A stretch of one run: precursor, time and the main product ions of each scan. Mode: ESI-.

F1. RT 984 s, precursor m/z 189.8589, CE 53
> 59.8895(18)
> 61.9884(100)
> 91.9893(30)
> 161.8772(45)
> 170.1087(24)

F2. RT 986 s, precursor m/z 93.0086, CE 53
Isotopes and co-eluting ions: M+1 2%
> 57.5753(94)
> 65.0146(98)
> 68.6648(100)

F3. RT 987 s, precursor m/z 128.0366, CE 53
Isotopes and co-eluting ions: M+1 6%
> 73.0944(12)
> 79.4622(13)
> 91.9923(12)
> 95.5695(10)
> 97.3974(12)
> 116.3096(13)
> 128.0368(100)

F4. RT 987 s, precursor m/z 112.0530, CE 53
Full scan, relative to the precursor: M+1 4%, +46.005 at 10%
> 91.9896(7)
> 102.1052(5)
> 103.9117(5)
> 112.0530(100)

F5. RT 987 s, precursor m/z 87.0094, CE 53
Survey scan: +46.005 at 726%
> 62.8391(67)
> 68.6485(71)
> 75.3444(72)
> 77.0470(77)
> 78.2461(81)
> 87.0095(100)

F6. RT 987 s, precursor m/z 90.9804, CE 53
> 64.1385(100)

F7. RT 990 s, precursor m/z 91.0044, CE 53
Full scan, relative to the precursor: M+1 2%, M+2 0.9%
> 63.4437(89)
> 65.4072(100)

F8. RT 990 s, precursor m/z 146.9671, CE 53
> 61.9883(100)

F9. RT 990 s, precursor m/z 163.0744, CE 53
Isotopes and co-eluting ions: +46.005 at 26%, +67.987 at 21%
> 61.9882(35)
> 83.0343(30)
> 83.0399(29)
> 100.0576(100)
> 145.0512(39)
> 163.0750(63)

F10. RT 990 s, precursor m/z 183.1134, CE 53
> 68.9958(100)
> 112.9870(29)

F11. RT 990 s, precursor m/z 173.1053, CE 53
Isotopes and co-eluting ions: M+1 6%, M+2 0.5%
> 57.0766(16)
> 61.9884(100)
> 81.0799(17)
> 91.9915(23)
> 117.0963(17)
> 131.0843(21)
> 132.0873(72)
> 150.1659(16)

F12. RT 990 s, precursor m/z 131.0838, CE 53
> 59.3931(82)
> 61.0274(82)
> 61.0302(79)
> 68.9205(85)
> 103.8371(100)
> 110.6962(81)
> 121.3518(87)

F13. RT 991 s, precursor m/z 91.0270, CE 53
> 51.7929(80)
> 67.5920(86)
> 82.2632(100)

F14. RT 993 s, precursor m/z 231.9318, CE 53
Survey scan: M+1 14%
> 50.3403(27)
> 50.3855(25)
> 52.7260(19)
> 55.3673(22)
> 71.4826(23)
> 72.6567(23)
> 91.9900(29)
> 99.9268(100)
> 115.2552(27)
> 130.6359(29)
> 132.7522(34)
> 138.6881(26)
> 158.3424(29)

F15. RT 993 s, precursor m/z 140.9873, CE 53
> 57.0444(58)
> 85.0047(77)
> 91.9927(100)
> 123.0783(68)

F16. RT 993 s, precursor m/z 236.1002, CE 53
> 61.9883(100)
> 91.9889(16)
> 205.0640(5)
> 224.9671(5)

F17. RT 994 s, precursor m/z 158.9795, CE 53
> 65.0107(50)
> 91.9919(64)
> 102.9902(80)
> 118.1578(58)
> 130.9854(100)

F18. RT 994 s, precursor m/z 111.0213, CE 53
> 78.9595(65)
> 95.0989(63)
> 111.0214(100)

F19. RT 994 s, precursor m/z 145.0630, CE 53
> 91.9904(100)

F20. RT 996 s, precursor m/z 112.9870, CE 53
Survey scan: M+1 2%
> 68.9959(100)
> 112.9871(3)

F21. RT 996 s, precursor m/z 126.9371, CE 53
> 57.3386(6)
> 63.8435(6)
> 82.9465(100)
> 86.2101(7)
> 88.3773(8)
> 118.9789(7)
> 124.0597(7)

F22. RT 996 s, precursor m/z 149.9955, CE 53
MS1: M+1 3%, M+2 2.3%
> 52.4768(90)
> 54.9337(78)
> 64.9102(79)
> 65.4623(79)
> 69.2181(87)
> 73.2366(90)
> 76.5099(100)
> 76.6221(89)
> 80.3823(100)
> 106.0058(98)
> 121.4533(97)

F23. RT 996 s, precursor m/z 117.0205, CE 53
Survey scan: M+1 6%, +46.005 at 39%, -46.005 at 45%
> 51.2996(11)
> 58.6537(11)
> 61.1121(11)
> 62.5369(11)
> 70.2388(11)
> 73.0297(100)
> 74.2133(11)
> 77.5044(10)
> 79.2464(12)
> 99.9269(14)
> 105.2755(13)
> 117.0208(22)

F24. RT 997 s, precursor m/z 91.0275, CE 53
> 53.4908(87)
> 53.8330(88)
> 64.6184(90)
> 68.6490(98)
> 76.3517(100)
> 79.3155(95)
> 79.6962(94)

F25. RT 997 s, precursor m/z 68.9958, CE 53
> 53.6341(100)
> 54.8115(98)

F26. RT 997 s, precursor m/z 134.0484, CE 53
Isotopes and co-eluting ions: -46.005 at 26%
> 57.8965(14)
> 91.9901(28)
> 92.0265(23)
> 107.0374(24)
> 134.0486(100)

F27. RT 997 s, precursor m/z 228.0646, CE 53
> 52.9188(33)
> 78.9594(100)
> 113.0751(36)
> 136.1693(34)
> 148.9014(35)
> 180.1655(42)

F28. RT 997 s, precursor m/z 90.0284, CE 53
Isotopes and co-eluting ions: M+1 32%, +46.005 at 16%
> 59.0394(29)
> 59.1599(37)
> 61.9574(30)
> 69.7600(36)
> 73.8303(33)
> 86.1926(39)
> 90.0286(100)

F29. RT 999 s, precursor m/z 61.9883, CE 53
> 61.9883(100)

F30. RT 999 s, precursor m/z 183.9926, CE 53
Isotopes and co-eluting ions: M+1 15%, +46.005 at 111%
> 68.9959(100)
> 69.9992(47)
> 78.0810(6)
> 91.9905(10)
> 100.0840(8)
> 112.9866(17)
> 113.9903(22)

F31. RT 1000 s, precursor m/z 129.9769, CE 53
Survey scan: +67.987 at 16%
> 56.0122(3)
> 61.9883(100)
> 88.0773(4)
> 91.9916(9)
> 100.0487(4)

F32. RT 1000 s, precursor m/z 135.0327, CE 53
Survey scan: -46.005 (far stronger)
> 65.0145(46)
> 66.0099(15)
> 83.9878(15)
> 89.0253(18)
> 91.9915(29)
> 92.0263(100)
> 135.0330(62)

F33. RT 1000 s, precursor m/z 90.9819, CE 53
> 52.6538(74)
> 62.3707(80)
> 71.3921(81)
> 76.3568(80)
> 79.8721(89)
> 84.8418(100)
> 84.9068(93)

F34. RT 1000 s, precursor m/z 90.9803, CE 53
> 59.3396(79)
> 71.1051(78)
> 75.1440(100)
> 76.1143(86)

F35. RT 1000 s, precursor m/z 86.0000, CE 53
> 50.2221(17)
> 50.9822(17)
> 52.2825(20)
> 55.6486(18)
> 62.7834(19)
> 77.2285(22)
> 86.0002(100)

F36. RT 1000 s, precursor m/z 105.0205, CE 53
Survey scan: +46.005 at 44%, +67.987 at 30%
> 55.5317(13)
> 59.0137(100)

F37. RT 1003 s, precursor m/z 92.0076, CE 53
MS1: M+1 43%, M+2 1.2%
> 64.0889(100)
> 66.5776(79)
> 78.8205(88)

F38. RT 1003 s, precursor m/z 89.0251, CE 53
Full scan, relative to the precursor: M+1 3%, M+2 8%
> 58.6985(2)
> 58.7013(2)
> 71.0140(3)
> 89.0251(100)

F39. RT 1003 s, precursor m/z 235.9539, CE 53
> 61.9884(100)
> 122.8884(3)
> 181.1560(3)
> 203.6451(3)
> 208.2727(4)

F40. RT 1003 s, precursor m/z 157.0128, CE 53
> 51.6890(27)
> 55.4219(27)
> 60.0486(28)
> 85.0966(33)
> 89.0253(100)
> 89.1908(40)
> 90.3750(29)
> 100.7875(34)
> 120.5647(29)
> 122.3857(30)

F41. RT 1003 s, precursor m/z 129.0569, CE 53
> 81.0018(12)
> 84.9437(100)
> 91.9893(16)

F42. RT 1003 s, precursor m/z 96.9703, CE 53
> 78.9594(100)
> 79.9577(69)
> 91.9895(10)

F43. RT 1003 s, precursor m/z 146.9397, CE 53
> 61.9883(100)

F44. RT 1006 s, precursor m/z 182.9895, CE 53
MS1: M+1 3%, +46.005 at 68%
> 68.9958(100)
> 112.9871(25)

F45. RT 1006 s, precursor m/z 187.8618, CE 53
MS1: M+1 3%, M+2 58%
> 58.9746(5)
> 61.9883(100)
> 65.9057(5)
> 82.1189(6)
> 141.8694(70)
> 159.8800(42)
> 187.8625(9)

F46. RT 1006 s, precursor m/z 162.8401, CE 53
> 61.9884(58)
> 77.0438(19)
> 91.9897(24)
> 162.8404(100)

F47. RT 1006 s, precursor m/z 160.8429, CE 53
> 50.3410(15)
> 67.5421(16)
> 72.9951(15)
> 81.2798(17)
> 82.4049(15)
> 83.2866(17)
> 160.8432(100)

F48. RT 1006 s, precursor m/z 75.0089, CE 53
> 54.6648(10)
> 72.9933(13)
> 75.0091(100)

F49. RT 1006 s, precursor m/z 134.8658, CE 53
> 54.9519(10)
> 57.0081(10)
> 65.0144(29)
> 66.0098(16)
> 89.0250(26)
> 92.0262(100)
> 110.8502(12)
> 134.8667(63)

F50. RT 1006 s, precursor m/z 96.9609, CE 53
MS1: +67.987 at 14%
> 72.9513(4)
> 73.8900(5)
> 78.9595(74)
> 79.9579(38)
> 91.9910(9)
> 96.9611(100)

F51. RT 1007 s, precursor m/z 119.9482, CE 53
> 61.9883(100)
> 91.9926(9)
> 92.0575(7)
> 95.1081(8)

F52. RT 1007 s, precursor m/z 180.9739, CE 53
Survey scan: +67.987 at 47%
> 67.8932(68)
> 91.9913(83)
> 92.9210(100)
> 126.1474(55)

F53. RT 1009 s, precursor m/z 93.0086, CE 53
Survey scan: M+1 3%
> 51.7067(95)
> 52.8070(90)
> 79.1323(100)

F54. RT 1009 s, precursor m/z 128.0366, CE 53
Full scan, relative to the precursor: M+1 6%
> 69.7643(10)
> 91.9919(21)
> 123.4117(13)
> 128.0366(100)

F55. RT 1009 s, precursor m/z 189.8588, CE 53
> 61.9883(100)
> 115.0536(10)
> 143.8664(69)
> 161.8772(40)

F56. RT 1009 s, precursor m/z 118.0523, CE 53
> 53.5952(23)
> 55.1375(22)
> 55.1894(25)
> 72.0092(40)
> 73.2864(25)
> 73.2934(29)
> 74.0250(100)
> 75.8103(24)
> 78.3329(25)
> 91.9911(48)
> 102.4346(26)
> 102.6788(26)

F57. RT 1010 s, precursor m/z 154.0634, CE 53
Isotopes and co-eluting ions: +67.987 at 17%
> 61.7501(46)
> 70.4012(55)
> 79.1461(49)
> 91.5314(76)
> 91.9921(100)
> 93.0465(91)

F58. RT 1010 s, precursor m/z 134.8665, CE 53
> 55.0068(10)
> 65.0145(31)
> 66.0100(13)
> 89.0254(25)
> 91.9924(21)
> 92.0262(100)
> 130.0722(13)
> 134.8667(76)

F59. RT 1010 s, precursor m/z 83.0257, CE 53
> 66.0232(22)
> 67.9698(24)
> 83.0257(100)

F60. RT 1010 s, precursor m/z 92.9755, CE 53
> 53.7923(72)
> 54.6152(77)
> 60.9281(93)
> 61.5270(81)
> 63.9587(86)
> 74.5046(100)
> 85.4184(93)

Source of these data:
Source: Mus musculus
MS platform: Thermo Q Exactive Orbitrap
Preparation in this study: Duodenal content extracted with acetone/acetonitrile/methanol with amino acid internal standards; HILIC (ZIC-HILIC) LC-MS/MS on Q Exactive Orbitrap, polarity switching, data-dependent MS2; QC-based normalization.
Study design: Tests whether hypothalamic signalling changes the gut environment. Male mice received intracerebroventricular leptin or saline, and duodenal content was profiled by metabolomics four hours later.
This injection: dose: 3 µg per mouse; treatment: intracerebroventricular leptin; material: duodenum intestinal content; time: 4 h after injection
Project: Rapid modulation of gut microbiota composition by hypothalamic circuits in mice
